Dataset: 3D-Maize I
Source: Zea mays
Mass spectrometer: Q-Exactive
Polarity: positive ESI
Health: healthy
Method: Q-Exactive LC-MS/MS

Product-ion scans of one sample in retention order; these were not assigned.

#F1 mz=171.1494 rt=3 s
83.045 32
83.051 213
83.087 111
85.030 76
85.066 23
87.046 267
87.057 132
89.073 771
98.986 83
101.062 200
111.046 297
113.965 28
115.052 89
116.072 77
127.077 45
129.057 250
148.979 83
149.942 39
155.073 335
171.152 999

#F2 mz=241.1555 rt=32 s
84.082 37
98.985 332
105.005 60
111.009 35
123.044 32
125.061 61
137.049 178
139.004 42
150.056 39
153.056 52
157.015 54
171.016 46
172.033 34
172.954 49
179.060 38
180.066 74
181.039 153
186.993 61
195.125 49
196.063 407
197.066 43
205.004 57
209.034 35
224.055 470
229.963 35
230.983 50
231.903 38
241.155 999

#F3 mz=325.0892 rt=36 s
97.030 59
116.036 53
117.093 67
124.097 56
141.837 51
163.041 74
166.088 65
170.915 68
172.953 71
188.925 564
216.981 179
218.982 87
232.847 72
239.999 67
254.940 61
282.934 135
325.089 999

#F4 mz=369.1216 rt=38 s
117.035 51
138.057 62
145.028 380
146.033 41
166.052 49
177.055 999
178.058 144
179.036 52

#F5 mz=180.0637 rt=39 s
91.056 64
111.970 318
112.967 147
119.049 224
121.066 74
123.046 309
129.979 181
130.983 137
134.098 31
135.046 70
136.040 279
136.076 999
137.062 101
139.965 33
139.984 37
145.030 79
147.044 208
157.951 70
157.976 98
158.977 146
163.039 399
164.036 449
165.055 350
174.987 100
180.067 279

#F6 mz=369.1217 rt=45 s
138.056 85
145.028 311
166.052 66
177.055 999
178.058 120

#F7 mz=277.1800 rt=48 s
87.045 640
149.023 79
158.999 53
172.097 999
173.101 125
186.994 52
205.005 46
213.925 38

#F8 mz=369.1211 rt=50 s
117.035 31
138.057 77
145.028 355
166.052 99
177.055 999
178.059 105

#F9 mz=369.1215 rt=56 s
138.057 157
145.030 297
166.050 151
177.055 999
178.059 140

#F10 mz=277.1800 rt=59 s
87.045 605
149.025 63
158.083 60
172.097 999
173.100 116

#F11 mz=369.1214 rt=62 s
138.055 145
145.028 351
166.050 120
177.055 999
178.059 112

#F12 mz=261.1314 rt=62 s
84.992 49
86.098 53
87.045 73
93.904 47
96.868 42
111.045 73
122.893 43
132.103 45
155.071 422
173.083 159
200.131 54
237.911 72
245.106 49
261.131 999

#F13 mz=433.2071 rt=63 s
83.051 69
111.044 134
127.077 53
129.056 56
155.070 999
156.076 82
173.081 248
217.110 140
389.186 56
433.207 423

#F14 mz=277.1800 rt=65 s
87.045 561
149.024 79
158.083 56
172.097 999
173.103 107

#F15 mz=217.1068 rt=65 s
83.050 97
84.961 44
87.045 62
101.061 116
111.046 341
117.035 55
129.056 176
135.046 183
143.004 135
144.082 44
154.943 63
155.070 857
156.075 65
157.026 206
158.083 65
161.012 248
163.039 713
172.953 363
173.081 449
178.052 160
185.015 153
190.965 155
193.949 42
194.944 826
195.945 55
199.100 119
203.025 45
217.106 999

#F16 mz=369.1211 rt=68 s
117.035 41
138.057 47
145.029 316
177.055 999
178.058 125

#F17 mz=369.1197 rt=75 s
138.056 39
145.028 329
163.041 44
177.055 999
178.058 134

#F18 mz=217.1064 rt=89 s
83.050 135
87.045 52
97.030 98
98.976 278
101.060 316
111.046 263
116.986 220
129.056 124
134.998 134
144.083 98
144.104 118
150.055 216
155.070 744
156.075 67
157.026 492
158.032 150
158.083 123
158.997 302
163.041 48
172.955 154
173.081 372
174.086 41
177.007 264
178.050 999
190.965 121
194.944 641
195.945 48
217.106 858

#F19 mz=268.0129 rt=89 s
84.960 999
87.046 78
102.972 231
113.965 70
120.982 98
175.007 54
240.019 66

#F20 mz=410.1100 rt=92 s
82.020 45
136.954 37
176.034 37
177.057 52
185.044 183
248.053 369
266.984 59
272.046 38
342.293 35
410.106 999

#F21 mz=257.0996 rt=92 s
103.483 28
103.493 29
111.415 28
114.239 36
195.211 32
234.992 65
257.099 999

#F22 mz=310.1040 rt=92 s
140.072 70
150.057 118
178.050 999
179.054 140

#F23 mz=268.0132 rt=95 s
84.960 999
87.045 41
102.971 251
120.982 133
202.110 33
240.022 124
258.033 147
268.013 352

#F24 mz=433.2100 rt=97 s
83.051 69
111.044 136
127.077 52
129.056 65
155.070 999
156.074 98
173.081 246
217.110 145
389.182 88
433.206 374

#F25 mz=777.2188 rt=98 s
123.045 36
137.049 50
166.050 803
167.056 52
178.052 63
181.039 117
194.045 944
195.051 115
196.061 633
197.066 33
212.055 342
224.055 999
225.062 105
242.066 214
243.072 35

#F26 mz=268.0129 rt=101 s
84.960 999
87.045 36
102.971 263
120.981 146
240.018 134
258.032 106
268.013 465

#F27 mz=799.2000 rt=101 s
136.041 53
166.052 114
185.042 748
186.048 37
191.058 150
203.056 144
209.988 131
221.987 33
231.048 403
234.993 39
239.998 55
255.993 41
265.979 47
266.987 144
267.991 38
375.033 40
396.097 125
426.100 999
427.024 48
427.103 246
431.019 35
494.036 109

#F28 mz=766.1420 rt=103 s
163.041 95
166.050 331
167.055 73
185.042 980
186.047 52
194.045 364
195.050 49
196.053 37
203.053 155
212.056 163
213.062 96
216.030 41
231.014 136
231.047 673
232.054 45
380.097 41
393.049 33
396.090 999
397.094 230
410.115 110

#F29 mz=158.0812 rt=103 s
78.999 46
86.062 338
87.046 50
88.970 89
89.941 29
90.949 176
97.009 373
106.981 38
106.994 301
107.951 77
108.960 40
112.077 76
112.968 28
113.966 281
114.093 44
114.973 61
116.988 37
125.004 855
125.963 169
128.953 530
131.975 147
135.947 267
146.964 516
153.958 268
158.084 999

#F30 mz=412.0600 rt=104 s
87.045 126
145.030 86
155.955 72
162.043 88
163.041 134
176.034 361
177.057 252
185.042 999
203.055 96
239.031 70
254.039 77
312.846 83
345.173 115

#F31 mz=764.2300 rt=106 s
85.030 36
123.046 41
138.057 44
166.050 887
167.053 75
177.057 34
185.042 290
194.045 999
195.048 119
203.055 54
212.055 669
213.059 70
231.047 163
396.091 260

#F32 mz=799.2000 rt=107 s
166.050 99
185.042 525
191.058 67
203.053 141
209.985 100
231.048 318
239.999 47
249.984 57
264.052 58
266.982 92
267.993 45
283.988 48
291.996 82
396.097 107
426.101 999
427.022 43
427.103 153
494.034 69

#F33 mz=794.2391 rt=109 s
145.030 53
166.050 160
177.055 115
181.037 99
185.042 129
194.045 191
196.060 574
197.066 53
212.055 108
224.035 55
224.055 999
225.059 115
231.048 94
242.066 563
243.069 96
426.100 329
427.112 67

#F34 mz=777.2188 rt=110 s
85.030 36
110.062 38
123.046 47
137.048 56
138.055 60
153.056 52
166.050 797
167.054 78
177.057 67
178.053 42
181.037 112
194.045 869
195.051 120
196.061 540
197.067 45
208.064 31
212.055 345
224.035 60
224.055 999
225.063 135
242.066 229
243.073 38
410.112 37

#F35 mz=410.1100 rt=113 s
87.045 12
166.051 12
176.034 22
177.058 57
185.042 274
203.053 113
248.030 23
248.053 360
249.059 22
256.886 11
266.985 14
272.048 19
292.016 14
294.032 15
343.147 12
346.043 13
410.106 999

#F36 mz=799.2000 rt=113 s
136.040 37
166.052 99
185.042 756
186.048 75
191.055 137
203.053 178
209.985 127
224.975 67
231.048 435
237.982 33
239.999 87
249.983 85
255.995 58
266.987 143
267.994 69
291.995 64
310.004 53
375.032 49
396.091 115
410.111 31
411.127 33
426.101 999
427.027 84
427.103 213
494.037 78

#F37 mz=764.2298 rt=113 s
85.029 42
110.062 31
138.055 47
166.050 870
167.053 63
185.042 92
194.021 31
194.045 999
195.049 97
212.055 597
213.058 54
231.052 45
396.090 91

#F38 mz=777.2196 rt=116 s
110.062 32
122.062 31
123.044 47
137.049 37
138.055 44
153.057 48
166.050 895
167.053 72
178.052 73
181.037 124
194.045 939
195.048 115
196.060 612
197.064 49
208.060 57
212.055 388
213.059 44
224.025 37
224.035 50
224.055 999
225.059 122
242.066 260
243.073 31

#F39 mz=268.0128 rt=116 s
84.960 999
87.045 91
102.972 197
120.981 119
172.098 36
186.115 83
240.022 93
258.033 102
268.013 424

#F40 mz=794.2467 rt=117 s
153.057 41
166.050 177
181.037 100
194.045 181
196.063 621
197.064 73
212.055 113
224.035 59
224.055 999
225.059 118
242.066 492
243.069 60

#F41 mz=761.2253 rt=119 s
150.055 95
166.050 205
178.028 32
178.050 999
179.053 94
180.066 89
193.040 34
194.045 212
196.060 381
197.064 37
208.060 926
209.064 101
212.055 94
224.055 177
226.071 208

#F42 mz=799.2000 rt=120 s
166.052 61
185.042 732
186.049 49
191.055 120
203.053 174
209.985 63
218.042 34
231.048 434
232.052 47
234.990 34
239.995 47
246.041 37
249.980 50
255.991 38
265.979 32
266.987 73
267.989 34
291.991 46
310.000 34
375.026 36
396.090 163
397.101 31
409.096 38
426.020 32
426.100 999
427.022 49
427.104 211
494.024 49

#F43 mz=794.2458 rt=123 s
137.047 33
153.054 48
166.050 176
181.037 117
194.045 196
196.060 621
197.064 62
212.055 106
224.055 999
225.059 126
242.066 518
243.069 63

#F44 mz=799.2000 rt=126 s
185.042 705
186.046 57
191.055 131
203.052 157
218.046 30
231.047 483
232.055 43
396.090 152
426.100 999
427.104 199

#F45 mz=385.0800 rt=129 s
89.040 64
117.035 75
145.028 453
146.034 64
177.055 999
178.060 130

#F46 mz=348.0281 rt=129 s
95.050 66
151.981 182
164.034 60
169.990 64
181.990 447
200.001 74
209.985 999
210.991 131
212.001 210
212.988 99
221.988 176
225.980 85
227.997 71
230.014 53
230.995 92
237.980 199
239.996 486
241.000 55
243.979 96
255.990 504
256.992 66
265.974 344
266.978 56
283.985 117
285.985 118
307.001 202
325.011 162
327.012 57

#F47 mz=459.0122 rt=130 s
84.961 75
95.051 83
136.041 85
151.979 182
169.993 89
181.990 332
194.047 69
195.972 73
200.004 75
209.985 999
210.991 92
212.000 268
221.984 156
224.975 167
225.983 119
227.999 77
237.983 90
239.996 493
240.019 81
249.984 72
255.990 284
257.002 92
265.974 127
266.987 262
267.994 85
283.990 73
296.014 68
375.027 192

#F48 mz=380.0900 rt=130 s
97.102 10
166.052 11
185.042 60
200.033 15
218.043 152
219.048 14
280.891 10
337.089 74
337.166 8
380.095 999

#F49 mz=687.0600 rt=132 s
136.041 999
150.021 103
165.042 826
166.051 145
181.992 100
195.972 357
208.991 99
209.985 639
212.002 119
213.983 118
224.972 672
225.980 95
229.977 113
235.968 109
237.982 97
238.989 104
239.998 271
240.969 160
249.982 144
253.978 113
254.983 122
257.002 268
265.979 158
266.983 978
267.990 113
272.996 312
282.980 210
283.988 135

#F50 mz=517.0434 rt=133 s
136.039 999
150.020 201
151.981 84
165.042 762
166.051 201
181.993 174
195.972 317
208.990 130
209.985 595
213.983 259
224.976 480
229.977 82
235.967 88
238.990 75
239.997 153
240.971 331
242.986 79
249.984 102
255.993 162
257.002 266
265.980 241
266.982 624
267.990 86
272.993 331
282.982 80
300.992 93
319.004 72
356.017 72

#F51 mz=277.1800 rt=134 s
84.960 715
87.045 533
102.971 212
120.981 115
123.117 46
158.081 81
171.125 76
172.076 34
172.097 999
173.100 96
216.123 33
258.170 38
